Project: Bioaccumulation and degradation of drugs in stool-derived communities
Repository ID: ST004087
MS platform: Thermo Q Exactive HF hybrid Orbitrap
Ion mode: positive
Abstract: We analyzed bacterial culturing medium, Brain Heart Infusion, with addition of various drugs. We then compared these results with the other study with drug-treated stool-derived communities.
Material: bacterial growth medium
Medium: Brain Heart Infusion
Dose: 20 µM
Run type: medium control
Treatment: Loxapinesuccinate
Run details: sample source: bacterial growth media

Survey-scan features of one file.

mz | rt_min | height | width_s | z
222.113 | 1.65 | 4.7e6 | 6 | 1
354.134 | 1.65 | 3.4e6 | 3 | 1
136.068 | 1.65 | 3.2e6 | 3 | -
136.057 | 1.65 | 3.1e6 | 3 | -
136.034 | 1.65 | 2.3e6 | 3 | -
195.113 | 1.65 | 1.8e6 | 6 | 1
507.243 | 1.65 | 1.7e6 | 3 | -
428.214 | 1.65 | 1.2e6 | 2 | 1
136.072 | 1.65 | 1.1e6 | 3 | -
155.118 | 1.65 | 9.6e5 | 7 | -
376.187 | 1.65 | 7.1e5 | 3 | -
102.092 | 1.65 | 6.7e5 | 9 | -
158.093 | 1.65 | 6.4e5 | 4 | -
60.784 | 1.65 | 4.5e5 | 5 | -
244.131 | 1.65 | 4.4e5 | 4 | -
482.134 | 1.65 | 4.3e5 | 3 | -
138.062 | 1.65 | 4.3e5 | 4 | -
352.173 | 1.65 | 3.9e5 | 5 | -
166.073 | 1.65 | 3.9e5 | 4 | -
146.097 | 1.65 | 3.9e5 | 6 | -
277.013 | 1.65 | 9.7e5 | 6 | -
340.169 | 1.65 | 7.8e5 | 3 | -
275.160 | 1.65 | 7.0e5 | 6 | -
285.144 | 1.65 | 6.9e5 | 6 | -
265.117 | 1.65 | 6.5e5 | 6 | -
115.087 | 1.65 | 6.3e5 | 5 | -
244.118 | 1.65 | 3.5e5 | 7 | -
169.061 | 1.66 | 2.1e6 | 4 | -
171.113 | 1.66 | 8.6e5 | 7 | -
541.123 | 1.66 | 6.2e5 | 3 | -
257.036 | 1.66 | 3.7e5 | 2 | -
97.076 | 1.67 | 2.8e6 | 6 | -
241.062 | 1.67 | 9.9e5 | 2 | -
208.069 | 1.67 | 3.3e5 | 2 | -
159.028 | 1.67 | 4.5e6 | 3 | 1
379.173 | 1.67 | 2.5e6 | 3 | 1
258.135 | 1.67 | 1.3e6 | 2 | -
113.108 | 1.67 | 9.0e5 | 7 | -
224.012 | 1.67 | 5.1e5 | 15 | -
273.084 | 1.68 | 4.2e6 | 3 | 1
155.082 | 1.68 | 3.2e6 | 5 | 1
229.118 | 1.68 | 2.4e6 | 7 | 1
113.035 | 1.68 | 2.1e6 | 4 | -
217.118 | 1.68 | 1.2e6 | 6 | -
295.066 | 1.68 | 1.2e6 | 3 | -
345.002 | 1.68 | 1.1e6 | 5 | -
211.144 | 1.68 | 1.1e6 | 13 | -
175.002 | 1.68 | 1.0e6 | 3 | -
179.118 | 1.68 | 9.4e5 | 10 | -
215.102 | 1.68 | 9.2e5 | 4 | -
245.077 | 1.68 | 9.2e5 | 4 | -
264.138 | 1.68 | 6.5e5 | 5 | -
189.114 | 1.68 | 6.3e5 | 3 | -
281.033 | 1.68 | 5.9e5 | 4 | -
355.118 | 1.68 | 5.8e5 | 2 | -
216.102 | 1.68 | 5.7e5 | 2 | -
96.045 | 1.68 | 5.3e5 | 6 | -
99.056 | 1.68 | 5.3e5 | 4 | -
253.155 | 1.68 | 5.1e5 | 6 | -
194.081 | 1.68 | 4.9e5 | 10 | -
415.198 | 1.68 | 4.7e5 | 4 | -
322.126 | 1.68 | 4.2e5 | 2 | -
207.113 | 1.68 | 4.1e5 | 8 | -
377.101 | 1.68 | 3.7e5 | 3 | -
110.035 | 1.68 | 3.4e5 | 2 | -
111.056 | 1.69 | 3.2e6 | 6 | -
102.103 | 1.69 | 3.0e6 | 4 | -
120.056 | 1.69 | 2.7e6 | 4 | -
213.123 | 1.69 | 1.5e6 | 9 | -
236.971 | 1.69 | 1.3e6 | 4 | -
128.082 | 1.69 | 1.2e6 | 4 | -
225.160 | 1.69 | 9.7e5 | 7 | -
267.170 | 1.69 | 7.6e5 | 7 | -
340.023 | 1.69 | 7.6e5 | 3 | -
211.090 | 1.69 | 4.1e5 | 4 | -
260.186 | 1.69 | 3.9e5 | 4 | -
118.123 | 1.69 | 2.0e6 | 5 | -
182.104 | 1.69 | 1.2e6 | 3 | -
210.135 | 1.69 | 5.1e5 | 2 | -
195.123 | 1.69 | 4.0e5 | 34 | -
188.092 | 1.69 | 3.5e5 | 14 | -
435.035 | 1.69 | 3.3e5 | 2 | -
146.071 | 1.70 | 3.1e6 | 4 | -
138.043 | 1.70 | 2.8e6 | 3 | -
278.114 | 1.70 | 2.7e6 | 4 | -
100.076 | 1.70 | 1.9e6 | 16 | -
259.079 | 1.70 | 9.7e5 | 2 | -
486.177 | 1.70 | 9.3e5 | 2 | -
277.997 | 1.70 | 8.6e5 | 4 | -
237.097 | 1.70 | 7.3e5 | 3 | -
161.107 | 1.70 | 6.9e5 | 4 | -
302.114 | 1.70 | 6.3e5 | 4 | -
566.093 | 1.70 | 5.5e5 | 2 | -
221.129 | 1.70 | 5.0e5 | 6 | -
163.060 | 1.70 | 4.8e5 | 4 | -
185.129 | 1.70 | 4.8e5 | 5 | -
195.099 | 1.70 | 4.3e5 | 4 | -
134.071 | 1.70 | 3.6e5 | 4 | -
144.081 | 1.71 | 2.4e6 | 2 | -
254.123 | 1.71 | 2.1e6 | 3 | -
100.112 | 1.71 | 1.9e6 | 6 | -
284.140 | 1.71 | 1.9e6 | 5 | -
458.062 | 1.71 | 1.4e6 | 2 | -
170.092 | 1.71 | 8.4e5 | 5 | -
297.146 | 1.71 | 8.1e5 | 2 | -
163.087 | 1.71 | 6.6e5 | 4 | -
152.071 | 1.71 | 6.5e5 | 3 | -
257.150 | 1.71 | 5.9e5 | 25 | -
282.155 | 1.71 | 5.9e5 | 3 | -
301.155 | 1.71 | 5.7e5 | 8 | -
213.135 | 1.71 | 5.1e5 | 5 | -
346.187 | 1.71 | 5.0e5 | 6 | -
89.507 | 1.71 | 4.6e5 | 8 | -
95.049 | 1.71 | 4.5e5 | 4 | -
115.123 | 1.71 | 4.3e5 | 8 | -
451.161 | 1.71 | 4.0e5 | 2 | -
101.034 | 1.71 | 3.9e5 | 2 | -
230.129 | 1.71 | 3.8e5 | 3 | -
186.149 | 1.71 | 3.6e5 | 8 | -
121.059 | 1.71 | 3.6e5 | 2 | -
269.101 | 1.71 | 4.8e6 | 5 | -
67.026 | 1.71 | 3.7e6 | 5 | -
467.200 | 1.71 | 8.5e5 | 4 | -
245.128 | 1.71 | 7.4e5 | 6 | -
145.061 | 1.71 | 4.8e5 | 3 | -
101.036 | 1.71 | 3.3e5 | 2 | -
363.050 | 1.72 | 2.2e6 | 5 | -
229.097 | 1.72 | 1.4e6 | 7 | -
589.120 | 1.72 | 1.2e6 | 5 | -
319.162 | 1.72 | 7.5e5 | 2 | -
266.878 | 1.72 | 6.8e5 | 5 | -
269.338 | 1.72 | 6.7e5 | 5 | -
67.276 | 1.72 | 6.3e5 | 5 | -
243.116 | 1.72 | 3.4e5 | 6 | -
160.108 | 1.73 | 1.7e6 | 4 | -
136.076 | 1.73 | 1.4e6 | 3 | -
350.156 | 1.73 | 6.0e5 | 4 | -
125.107 | 1.73 | 4.5e5 | 5 | -
147.113 | 1.73 | 3.3e5 | 8 | -
382.166 | 1.73 | 8.9e5 | 3 | -
144.113 | 1.73 | 7.2e5 | 5 | -
202.123 | 1.73 | 7.2e5 | 61 | -
124.076 | 1.73 | 7.1e5 | 6 | -
523.105 | 1.73 | 5.4e5 | 2 | -
87.092 | 1.73 | 5.2e5 | 4 | -
329.005 | 1.73 | 3.3e5 | 4 | -
128.107 | 1.74 | 3.7e6 | 5 | -
268.121 | 1.74 | 3.0e6 | 5 | -
116.144 | 1.74 | 2.5e6 | 15 | -
213.087 | 1.74 | 1.1e6 | 4 | -
184.080 | 1.74 | 6.7e5 | 5 | -
193.064 | 1.74 | 5.4e5 | 4 | -
67.277 | 1.74 | 5.1e5 | 4 | -
222.085 | 1.74 | 4.1e5 | 4 | -
83.061 | 1.74 | 4.6e6 | 6 | -
368.029 | 1.74 | 3.0e6 | 6 | -
268.022 | 1.74 | 1.6e6 | 5 | -
201.087 | 1.74 | 1.2e6 | 4 | -
150.058 | 1.74 | 6.2e5 | 4 | -
271.112 | 1.74 | 6.1e5 | 4 | -
534.103 | 1.74 | 4.9e5 | 2 | -
230.144 | 1.75 | 3.6e6 | 4 | -
98.512 | 1.75 | 2.7e6 | 13 | -
522.103 | 1.75 | 2.1e6 | 3 | -
435.082 | 1.75 | 2.0e6 | 3 | -
141.001 | 1.75 | 9.3e5 | 30 | -
195.161 | 1.75 | 8.5e5 | 4 | -
186.124 | 1.75 | 6.9e5 | 4 | -
309.228 | 1.75 | 6.0e5 | 4 | -
113.724 | 1.75 | 5.3e5 | 4 | -
156.138 | 1.76 | 5.2e5 | 4 | -
440.109 | 1.77 | 1.1e6 | 3 | -
136.048 | 1.77 | 1.1e6 | 4 | -
296.033 | 1.77 | 9.1e5 | 5 | -
216.086 | 1.77 | 1.8e6 | 44 | -
104.071 | 1.77 | 1.6e6 | 3 | -
158.027 | 1.77 | 1.4e6 | 25 | -
255.018 | 1.77 | 1.2e6 | 4 | -
313.144 | 1.77 | 8.8e5 | 95 | -
327.050 | 1.77 | 8.4e5 | 3 | -
197.140 | 1.77 | 6.1e5 | 2 | -
89.042 | 1.78 | 3.5e6 | 3 | -
102.092 | 1.78 | 2.9e6 | 4 | -
127.087 | 1.78 | 1.1e6 | 4 | -
269.186 | 1.78 | 1.1e6 | 5 | -
261.145 | 1.78 | 9.3e5 | 5 | -
181.988 | 1.78 | 6.8e5 | 11 | -
106.069 | 1.78 | 2.9e6 | 3 | -
292.129 | 1.79 | 1.1e6 | 3 | -
170.129 | 1.79 | 1.0e6 | 4 | -
125.091 | 1.79 | 6.9e5 | 9 | -
168.121 | 1.79 | 5.6e5 | 4 | -
312.192 | 1.80 | 2.3e6 | 4 | -
130.086 | 1.80 | 8.6e5 | 3 | -
146.980 | 1.80 | 5.9e5 | 9 | -
215.093 | 1.80 | 4.5e6 | 48 | -
103.808 | 1.80 | 1.6e6 | 3 | -
104.408 | 1.80 | 1.5e6 | 2 | -
273.145 | 1.80 | 5.1e5 | 5 | -
103.810 | 1.81 | 4.6e6 | 2 | 3
